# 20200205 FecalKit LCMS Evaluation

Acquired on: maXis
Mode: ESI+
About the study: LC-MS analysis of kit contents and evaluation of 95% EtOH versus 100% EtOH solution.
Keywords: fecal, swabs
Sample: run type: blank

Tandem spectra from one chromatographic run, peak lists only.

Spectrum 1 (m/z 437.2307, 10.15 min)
ions:
- productMz: 437.2320
  rel: 100
- productMz: 435.2259
  rel: 49
- productMz: 435.2007
  rel: 48
- productMz: 435.2643
  rel: 26
- productMz: 265.0909
  rel: 20
- productMz: 369.0777
  rel: 19
- productMz: 158.9419
  rel: 17
- productMz: 335.1765
  rel: 16
- productMz: 265.1253
  rel: 16
- productMz: 249.0961
  rel: 15
- productMz: 205.0273
  rel: 14
- productMz: 333.1508
  rel: 14
- productMz: 370.1894
  rel: 14
- productMz: 294.1566
  rel: 13
- productMz: 315.1282
  rel: 13
- productMz: 235.1190
  rel: 13
- productMz: 209.0528
  rel: 12
- productMz: 349.1524
  rel: 12

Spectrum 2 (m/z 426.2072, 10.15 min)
ions:
- productMz: 295.1399
  rel: 100
- productMz: 424.1997
  rel: 79
- productMz: 123.0151
  rel: 65
- productMz: 271.1041
  rel: 65
- productMz: 279.1080
  rel: 65
- productMz: 424.2382
  rel: 65
- productMz: 238.1025
  rel: 62
- productMz: 267.1057
  rel: 56
- productMz: 197.0627
  rel: 54
- productMz: 235.1131
  rel: 53
- productMz: 255.1051
  rel: 53
- productMz: 307.1288
  rel: 50
- productMz: 237.0948
  rel: 50
- productMz: 255.0515
  rel: 48
- productMz: 365.1276
  rel: 45
- productMz: 224.0460
  rel: 41
- productMz: 261.0185
  rel: 41
- productMz: 361.1170
  rel: 41

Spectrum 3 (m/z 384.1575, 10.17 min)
ions:
- productMz: 123.0149
  rel: 100
- productMz: 216.9034
  rel: 57
- productMz: 382.1848
  rel: 55
- productMz: 179.0490
  rel: 43
- productMz: 267.1002
  rel: 37
- productMz: 255.1073
  rel: 34
- productMz: 193.0681
  rel: 32
- productMz: 219.0789
  rel: 32
- productMz: 93.0400
  rel: 28
- productMz: 171.0035
  rel: 28
- productMz: 142.9133
  rel: 25
- productMz: 175.9323
  rel: 24
- productMz: 278.1257
  rel: 24
- productMz: 295.1549
  rel: 24
- productMz: 314.0537
  rel: 24
- productMz: 167.0546
  rel: 24
- productMz: 135.0577
  rel: 23
- productMz: 259.0987
  rel: 23

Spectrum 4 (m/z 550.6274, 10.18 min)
ions:
- productMz: 550.6276
  rel: 100
- productMz: 298.3320
  rel: 9
- productMz: 80.9154
  rel: 3
- productMz: 90.9470
  rel: 2
- productMz: 279.1505
  rel: 2
- productMz: 295.1329
  rel: 2
- productMz: 211.0737
  rel: 1
- productMz: 163.0536
  rel: 1
- productMz: 306.1127
  rel: 1
- productMz: 546.6511
  rel: 1
- productMz: 296.3220
  rel: 1
- productMz: 353.1276
  rel: 1
- productMz: 267.1048
  rel: 1
- productMz: 299.3344
  rel: 1
- productMz: 178.9753
  rel: 1
- productMz: 425.2182
  rel: 1
- productMz: 255.1068
  rel: 1
- productMz: 148.9990
  rel: 1

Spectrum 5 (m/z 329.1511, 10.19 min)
ions:
- productMz: 329.1462
  rel: 100
- productMz: 197.0586
  rel: 20
- productMz: 90.9474
  rel: 18
- productMz: 327.1318
  rel: 14
- productMz: 138.0368
  rel: 13
- productMz: 255.1017
  rel: 12
- productMz: 123.0145
  rel: 11
- productMz: 158.9410
  rel: 9
- productMz: 165.9666
  rel: 8
- productMz: 124.9972
  rel: 7
- productMz: 327.1765
  rel: 6
- productMz: 183.0446
  rel: 6
- productMz: 253.0979
  rel: 5
- productMz: 289.1211
  rel: 5
- productMz: 259.0048
  rel: 5
- productMz: 267.1494
  rel: 5
- productMz: 212.9986
  rel: 4
- productMz: 269.0670
  rel: 4

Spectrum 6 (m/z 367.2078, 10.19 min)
ions:
- productMz: 365.1743
  rel: 100
- productMz: 179.0471
  rel: 61
- productMz: 181.0597
  rel: 54
- productMz: 80.9161
  rel: 43
- productMz: 137.0351
  rel: 43
- productMz: 237.0913
  rel: 34
- productMz: 365.2192
  rel: 25
- productMz: 195.0781
  rel: 24
- productMz: 307.1313
  rel: 24
- productMz: 170.9658
  rel: 24
- productMz: 181.0833
  rel: 24
- productMz: 114.0711
  rel: 21
- productMz: 305.2520
  rel: 21
- productMz: 123.0153
  rel: 21
- productMz: 274.2159
  rel: 20
- productMz: 289.1372
  rel: 20
- productMz: 231.0933
  rel: 19
- productMz: 305.1642
  rel: 19

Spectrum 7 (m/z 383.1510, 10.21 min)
ions:
- productMz: 381.1825
  rel: 100
- productMz: 381.2200
  rel: 32
- productMz: 138.0415
  rel: 20
- productMz: 235.1166
  rel: 19
- productMz: 252.0712
  rel: 17
- productMz: 80.9152
  rel: 16
- productMz: 237.0896
  rel: 16
- productMz: 211.0609
  rel: 16
- productMz: 315.1720
  rel: 15
- productMz: 181.0579
  rel: 15
- productMz: 132.9616
  rel: 13
- productMz: 307.1392
  rel: 13
- productMz: 267.1069
  rel: 13
- productMz: 163.0664
  rel: 12
- productMz: 123.0132
  rel: 12
- productMz: 251.1147
  rel: 11
- productMz: 164.9439
  rel: 11
- productMz: 216.9012
  rel: 11

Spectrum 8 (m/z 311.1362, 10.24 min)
ions:
- productMz: 311.1333
  rel: 100
- productMz: 309.1207
  rel: 53
- productMz: 123.0166
  rel: 49
- productMz: 181.0642
  rel: 31
- productMz: 90.9462
  rel: 25
- productMz: 309.1663
  rel: 25
- productMz: 121.0371
  rel: 22
- productMz: 175.0120
  rel: 15
- productMz: 251.0753
  rel: 14
- productMz: 195.0769
  rel: 12
- productMz: 242.9230
  rel: 12
- productMz: 169.0294
  rel: 11
- productMz: 193.0593
  rel: 11
- productMz: 223.0767
  rel: 11
- productMz: 237.0990
  rel: 11
- productMz: 294.1597
  rel: 10
- productMz: 158.9487
  rel: 10
- productMz: 153.0269
  rel: 10

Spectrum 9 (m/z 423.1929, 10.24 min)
ions:
- productMz: 423.1953
  rel: 100
- productMz: 421.2191
  rel: 66
- productMz: 237.0933
  rel: 44
- productMz: 216.9063
  rel: 42
- productMz: 421.2857
  rel: 40
- productMz: 90.9455
  rel: 39
- productMz: 191.0909
  rel: 32
- productMz: 181.0674
  rel: 29
- productMz: 211.0737
  rel: 28
- productMz: 349.1501
  rel: 28
- productMz: 165.0300
  rel: 27
- productMz: 221.1007
  rel: 27
- productMz: 223.0771
  rel: 27
- productMz: 253.1295
  rel: 27
- productMz: 123.0143
  rel: 26
- productMz: 226.9373
  rel: 26
- productMz: 263.0696
  rel: 26
- productMz: 277.1601
  rel: 25

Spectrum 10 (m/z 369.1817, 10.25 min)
ions:
- productMz: 369.1851
  rel: 100
- productMz: 367.1639
  rel: 51
- productMz: 367.2189
  rel: 23
- productMz: 123.0164
  rel: 17
- productMz: 197.0612
  rel: 16
- productMz: 181.0621
  rel: 16
- productMz: 211.0772
  rel: 12
- productMz: 237.1001
  rel: 12
- productMz: 121.0363
  rel: 10
- productMz: 137.0275
  rel: 10
- productMz: 236.1337
  rel: 10
- productMz: 209.0611
  rel: 10
- productMz: 294.1310
  rel: 10
- productMz: 259.1612
  rel: 9
- productMz: 184.8638
  rel: 8
- productMz: 302.1987
  rel: 8
- productMz: 309.0883
  rel: 8
- productMz: 349.1418
  rel: 8

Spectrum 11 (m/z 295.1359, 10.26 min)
ions:
- productMz: 295.1387
  rel: 100
- productMz: 158.9416
  rel: 83
- productMz: 90.9465
  rel: 77
- productMz: 195.0785
  rel: 20
- productMz: 254.2661
  rel: 15
- productMz: 223.0817
  rel: 15
- productMz: 293.1196
  rel: 12
- productMz: 227.9341
  rel: 12
- productMz: 235.1144
  rel: 12
- productMz: 123.0174
  rel: 11
- productMz: 236.1216
  rel: 11
- productMz: 237.0918
  rel: 10
- productMz: 179.0456
  rel: 9
- productMz: 163.0479
  rel: 8
- productMz: 226.9323
  rel: 8
- productMz: 238.0962
  rel: 8
- productMz: 97.0704
  rel: 7
- productMz: 126.9460
  rel: 6

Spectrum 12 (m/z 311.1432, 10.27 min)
ions:
- productMz: 309.1552
  rel: 100
- productMz: 237.0891
  rel: 83
- productMz: 90.9468
  rel: 49
- productMz: 309.1166
  rel: 42
- productMz: 137.0304
  rel: 40
- productMz: 181.0643
  rel: 40
- productMz: 245.0718
  rel: 40
- productMz: 82.9123
  rel: 35
- productMz: 181.0271
  rel: 35
- productMz: 140.9581
  rel: 32
- productMz: 283.1509
  rel: 29
- productMz: 243.0025
  rel: 28
- productMz: 251.0726
  rel: 27
- productMz: 279.0923
  rel: 27
- productMz: 175.0077
  rel: 27
- productMz: 244.0826
  rel: 27
- productMz: 309.0794
  rel: 27
- productMz: 83.0558
  rel: 26

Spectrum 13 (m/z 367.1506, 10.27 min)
ions:
- productMz: 365.1865
  rel: 100
- productMz: 365.1429
  rel: 95
- productMz: 177.0709
  rel: 62
- productMz: 150.0368
  rel: 48
- productMz: 165.0291
  rel: 48
- productMz: 237.0938
  rel: 48
- productMz: 123.0147
  rel: 46
- productMz: 221.0997
  rel: 43
- productMz: 278.1301
  rel: 42
- productMz: 249.0924
  rel: 38
- productMz: 325.1052
  rel: 36
- productMz: 365.2285
  rel: 33
- productMz: 331.3328
  rel: 31
- productMz: 195.0443
  rel: 31
- productMz: 266.9800
  rel: 31
- productMz: 265.1255
  rel: 30
- productMz: 322.2539
  rel: 30
- productMz: 134.9797
  rel: 30

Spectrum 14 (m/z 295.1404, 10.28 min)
ions:
- productMz: 295.1390
  rel: 100
- productMz: 226.9336
  rel: 35
- productMz: 90.9468
  rel: 33
- productMz: 158.9411
  rel: 27
- productMz: 237.0994
  rel: 21
- productMz: 80.9165
  rel: 14
- productMz: 177.0690
  rel: 14
- productMz: 223.0780
  rel: 13
- productMz: 92.9507
  rel: 9
- productMz: 159.9474
  rel: 8
- productMz: 107.9379
  rel: 7
- productMz: 193.0666
  rel: 6
- productMz: 193.0313
  rel: 6
- productMz: 137.0313
  rel: 6
- productMz: 195.0761
  rel: 6
- productMz: 293.1269
  rel: 6
- productMz: 181.1934
  rel: 5
- productMz: 195.9842
  rel: 5

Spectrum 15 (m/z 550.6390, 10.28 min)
ions:
- productMz: 298.3337
  rel: 100
- productMz: 299.3380
  rel: 16
- productMz: 291.1440
  rel: 13
- productMz: 311.1353
  rel: 12
- productMz: 547.3141
  rel: 11
- productMz: 80.9178
  rel: 11
- productMz: 123.0116
  rel: 10
- productMz: 548.2480
  rel: 10
- productMz: 307.1056
  rel: 10
- productMz: 139.0514
  rel: 9
- productMz: 279.1033
  rel: 9
- productMz: 296.3166
  rel: 9
- productMz: 353.2223
  rel: 9
- productMz: 547.3399
  rel: 9
- productMz: 363.1985
  rel: 9
- productMz: 382.1879
  rel: 9
- productMz: 197.0571
  rel: 9
- productMz: 275.1041
  rel: 8

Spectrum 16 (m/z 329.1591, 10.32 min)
ions:
- productMz: 137.0343
  rel: 100
- productMz: 90.9467
  rel: 88
- productMz: 327.1283
  rel: 64
- productMz: 327.1657
  rel: 53
- productMz: 165.0304
  rel: 51
- productMz: 158.9418
  rel: 31
- productMz: 327.3697
  rel: 30
- productMz: 255.1034
  rel: 30
- productMz: 327.0641
  rel: 27
- productMz: 181.0616
  rel: 22
- productMz: 123.0141
  rel: 22
- productMz: 191.0099
  rel: 22
- productMz: 259.1215
  rel: 22
- productMz: 289.0869
  rel: 21
- productMz: 187.0110
  rel: 20
- productMz: 199.0029
  rel: 20
- productMz: 205.9781
  rel: 20
- productMz: 273.0935
  rel: 19

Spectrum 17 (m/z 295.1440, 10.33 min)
ions:
- productMz: 90.9462
  rel: 100
- productMz: 158.9418
  rel: 70
- productMz: 226.9348
  rel: 44
- productMz: 237.0941
  rel: 30
- productMz: 123.0160
  rel: 23
- productMz: 293.1624
  rel: 22
- productMz: 293.1196
  rel: 18
- productMz: 254.2687
  rel: 16
- productMz: 179.0492
  rel: 13
- productMz: 195.0781
  rel: 12
- productMz: 109.0368
  rel: 10
- productMz: 140.0038
  rel: 10
- productMz: 123.0558
  rel: 8
- productMz: 252.8616
  rel: 7
- productMz: 165.0254
  rel: 7
- productMz: 137.0333
  rel: 7
- productMz: 181.0735
  rel: 7
- productMz: 293.1991
  rel: 7

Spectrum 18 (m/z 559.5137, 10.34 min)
ions:
- productMz: 559.5132
  rel: 100
- productMz: 557.2904
  rel: 53
- productMz: 158.9408
  rel: 25
- productMz: 132.9608
  rel: 15
- productMz: 137.0315
  rel: 13
- productMz: 353.1883
  rel: 13
- productMz: 556.2910
  rel: 12
- productMz: 219.0359
  rel: 11
- productMz: 518.9801
  rel: 11
- productMz: 372.9566
  rel: 9
- productMz: 291.0200
  rel: 9
- productMz: 393.1585
  rel: 9
- productMz: 267.1073
  rel: 9
- productMz: 170.9469
  rel: 8
- productMz: 271.1182
  rel: 8
- productMz: 391.1566
  rel: 8
- productMz: 187.0358
  rel: 8
- productMz: 391.2329
  rel: 8

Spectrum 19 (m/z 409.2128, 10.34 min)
ions:
- productMz: 409.2170
  rel: 100
- productMz: 123.0139
  rel: 52
- productMz: 407.2033
  rel: 41
- productMz: 407.1594
  rel: 39
- productMz: 80.9177
  rel: 35
- productMz: 181.0605
  rel: 30
- productMz: 175.0128
  rel: 28
- productMz: 349.1498
  rel: 22
- productMz: 146.9821
  rel: 21
- productMz: 158.9408
  rel: 21
- productMz: 341.1417
  rel: 20
- productMz: 237.1022
  rel: 19
- productMz: 350.1971
  rel: 19
- productMz: 263.1138
  rel: 19
- productMz: 407.2692
  rel: 18
- productMz: 289.1311
  rel: 18
- productMz: 311.1488
  rel: 17
- productMz: 206.0741
  rel: 16

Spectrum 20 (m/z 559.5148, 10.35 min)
ions:
- productMz: 559.5113
  rel: 100
- productMz: 557.2938
  rel: 22
- productMz: 216.9060
  rel: 20
- productMz: 557.4817
  rel: 14
- productMz: 226.9296
  rel: 12
- productMz: 251.1087
  rel: 10
- productMz: 339.1424
  rel: 10
- productMz: 367.1923
  rel: 9
- productMz: 557.5214
  rel: 8
- productMz: 375.1434
  rel: 8
- productMz: 161.0053
  rel: 8
- productMz: 184.9599
  rel: 8
- productMz: 181.0652
  rel: 7
- productMz: 479.0863
  rel: 7
- productMz: 223.0809
  rel: 7
- productMz: 505.2601
  rel: 7
- productMz: 289.0915
  rel: 7
- productMz: 311.1873
  rel: 7

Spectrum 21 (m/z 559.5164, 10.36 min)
ions:
- productMz: 559.5156
  rel: 100
- productMz: 557.3111
  rel: 15
- productMz: 261.0688
  rel: 10
- productMz: 556.3151
  rel: 8
- productMz: 123.0131
  rel: 7
- productMz: 425.2084
  rel: 7
- productMz: 197.0600
  rel: 7
- productMz: 422.9556
  rel: 6
- productMz: 172.9898
  rel: 6
- productMz: 297.1221
  rel: 6
- productMz: 300.9659
  rel: 5
- productMz: 329.1421
  rel: 5
- productMz: 369.0112
  rel: 5
- productMz: 255.0448
  rel: 5
- productMz: 367.1659
  rel: 5
- productMz: 421.9879
  rel: 5
- productMz: 519.3364
  rel: 5
- productMz: 273.0925
  rel: 5

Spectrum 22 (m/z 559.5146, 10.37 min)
ions:
- productMz: 559.5158
  rel: 100
- productMz: 557.2879
  rel: 10
- productMz: 216.9072
  rel: 10
- productMz: 181.0638
  rel: 6
- productMz: 285.1155
  rel: 5
- productMz: 237.0914
  rel: 4
- productMz: 556.2625
  rel: 4
- productMz: 265.1285
  rel: 4
- productMz: 352.8940
  rel: 4
- productMz: 420.8609
  rel: 4
- productMz: 223.0771
  rel: 4
- productMz: 557.5054
  rel: 3
- productMz: 557.3594
  rel: 3
- productMz: 256.0167
  rel: 3
- productMz: 516.0056
  rel: 3
- productMz: 226.9356
  rel: 3
- productMz: 280.3351
  rel: 3
- productMz: 165.0438
  rel: 3

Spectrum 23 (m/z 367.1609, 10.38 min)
ions:
- productMz: 365.1827
  rel: 100
- productMz: 237.0958
  rel: 69
- productMz: 365.1341
  rel: 66
- productMz: 365.2256
  rel: 59
- productMz: 137.0335
  rel: 32
- productMz: 309.1560
  rel: 30
- productMz: 277.1299
  rel: 28
- productMz: 123.0164
  rel: 28
- productMz: 177.0643
  rel: 27
- productMz: 245.0933
  rel: 27
- productMz: 309.1184
  rel: 24
- productMz: 82.9160
  rel: 24
- productMz: 124.0237
  rel: 23
- productMz: 365.2717
  rel: 23
- productMz: 197.0612
  rel: 22
- productMz: 253.0891
  rel: 22
- productMz: 348.1814
  rel: 22
- productMz: 293.1179
  rel: 22

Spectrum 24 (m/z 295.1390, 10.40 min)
ions:
- productMz: 295.1385
  rel: 100
- productMz: 158.9426
  rel: 54
- productMz: 90.9465
  rel: 30
- productMz: 293.1244
  rel: 26
- productMz: 237.0964
  rel: 22
- productMz: 226.9331
  rel: 21
- productMz: 123.0155
  rel: 15
- productMz: 195.0776
  rel: 14
- productMz: 177.0697
  rel: 13
- productMz: 235.1111
  rel: 12
- productMz: 254.2753
  rel: 12
- productMz: 293.1569
  rel: 11
- productMz: 238.0885
  rel: 8
- productMz: 221.1002
  rel: 7
- productMz: 237.0573
  rel: 7
- productMz: 135.0190
  rel: 6
- productMz: 237.1356
  rel: 6
- productMz: 227.1064
  rel: 6

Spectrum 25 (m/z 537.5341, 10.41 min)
ions:
- productMz: 282.2661
  rel: 100
- productMz: 537.5338
  rel: 64
- productMz: 281.2845
  rel: 28
- productMz: 283.2663
  rel: 27
- productMz: 181.0762
  rel: 22
- productMz: 535.2899
  rel: 22
- productMz: 299.2967
  rel: 21
- productMz: 217.0679
  rel: 20
- productMz: 329.1490
  rel: 17
- productMz: 90.9466
  rel: 16
- productMz: 158.9402
  rel: 15
- productMz: 206.1145
  rel: 15
- productMz: 287.0685
  rel: 14
- productMz: 216.9045
  rel: 14
- productMz: 398.9372
  rel: 14
- productMz: 249.0997
  rel: 13
- productMz: 335.1642
  rel: 13
- productMz: 167.0501
  rel: 12

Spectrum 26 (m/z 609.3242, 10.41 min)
ions:
- productMz: 607.3360
  rel: 100
- productMz: 223.0761
  rel: 83
- productMz: 265.0978
  rel: 83
- productMz: 158.9417
  rel: 82
- productMz: 367.1617
  rel: 73
- productMz: 311.1426
  rel: 70
- productMz: 339.1703
  rel: 68
- productMz: 137.0366
  rel: 60
- productMz: 309.1555
  rel: 59
- productMz: 606.4322
  rel: 56
- productMz: 311.2859
  rel: 55
- productMz: 395.9631
  rel: 55
- productMz: 607.4309
  rel: 55
- productMz: 607.4029
  rel: 53
- productMz: 267.1148
  rel: 52
- productMz: 273.0709
  rel: 48
- productMz: 180.9979
  rel: 47
- productMz: 607.1942
  rel: 47

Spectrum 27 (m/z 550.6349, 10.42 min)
ions:
- productMz: 550.6270
  rel: 100
- productMz: 298.3365
  rel: 11
- productMz: 299.3382
  rel: 2
- productMz: 548.6035
  rel: 2
- productMz: 226.9363
  rel: 1
- productMz: 223.0814
  rel: 1
- productMz: 165.0682
  rel: 1
- productMz: 293.1231
  rel: 1
- productMz: 383.2181
  rel: 1
- productMz: 511.0284
  rel: 1
- productMz: 295.1405
  rel: 1
- productMz: 255.0994
  rel: 1
- productMz: 481.1492
  rel: 1
- productMz: 319.1400
  rel: 1
- productMz: 158.9420
  rel: 1
- productMz: 181.0943
  rel: 1
- productMz: 547.3344
  rel: 1
- productMz: 419.9312
  rel: 1

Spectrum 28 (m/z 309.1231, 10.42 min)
ions:
- productMz: 309.1202
  rel: 100
- productMz: 307.1392
  rel: 56
- productMz: 307.1759
  rel: 45
- productMz: 249.0956
  rel: 40
- productMz: 307.2131
  rel: 29
- productMz: 251.0738
  rel: 26
- productMz: 106.9230
  rel: 26
- productMz: 123.0133
  rel: 24
- productMz: 137.0339
  rel: 24
- productMz: 151.0601
  rel: 23
- productMz: 181.0632
  rel: 23
- productMz: 249.1361
  rel: 22
- productMz: 305.2656
  rel: 22
- productMz: 148.0288
  rel: 21
- productMz: 251.1084
  rel: 21
- productMz: 289.1957
  rel: 20
- productMz: 254.1285
  rel: 17
- productMz: 203.0890
  rel: 16

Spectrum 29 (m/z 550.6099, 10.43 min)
ions:
- productMz: 298.3330
  rel: 100
- productMz: 299.3343
  rel: 40
- productMz: 80.9150
  rel: 12
- productMz: 415.1901
  rel: 11
- productMz: 377.1424
  rel: 10
- productMz: 231.0783
  rel: 10
- productMz: 281.1165
  rel: 9
- productMz: 547.3582
  rel: 9
- productMz: 159.0069
  rel: 9
- productMz: 339.1265
  rel: 9
- productMz: 90.9458
  rel: 8
- productMz: 481.2333
  rel: 8
- productMz: 355.1992
  rel: 8
- productMz: 547.5071
  rel: 8
- productMz: 296.3169
  rel: 8
- productMz: 493.2619
  rel: 8
- productMz: 177.0650
  rel: 7
- productMz: 287.1534
  rel: 7

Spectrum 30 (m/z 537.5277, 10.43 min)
ions:
- productMz: 282.2668
  rel: 100
- productMz: 123.0160
  rel: 66
- productMz: 226.9343
  rel: 59
- productMz: 535.3202
  rel: 56
- productMz: 283.2771
  rel: 37
- productMz: 535.2782
  rel: 37
- productMz: 267.1046
  rel: 30
- productMz: 265.1622
  rel: 27
- productMz: 181.0629
  rel: 24
- productMz: 470.1795
  rel: 24
- productMz: 423.2332
  rel: 23
- productMz: 97.0373
  rel: 22
- productMz: 223.0745
  rel: 20
- productMz: 284.3139
  rel: 20
- productMz: 299.2887
  rel: 20
- productMz: 534.2574
  rel: 20
- productMz: 283.1431
  rel: 19
- productMz: 284.2827
  rel: 19
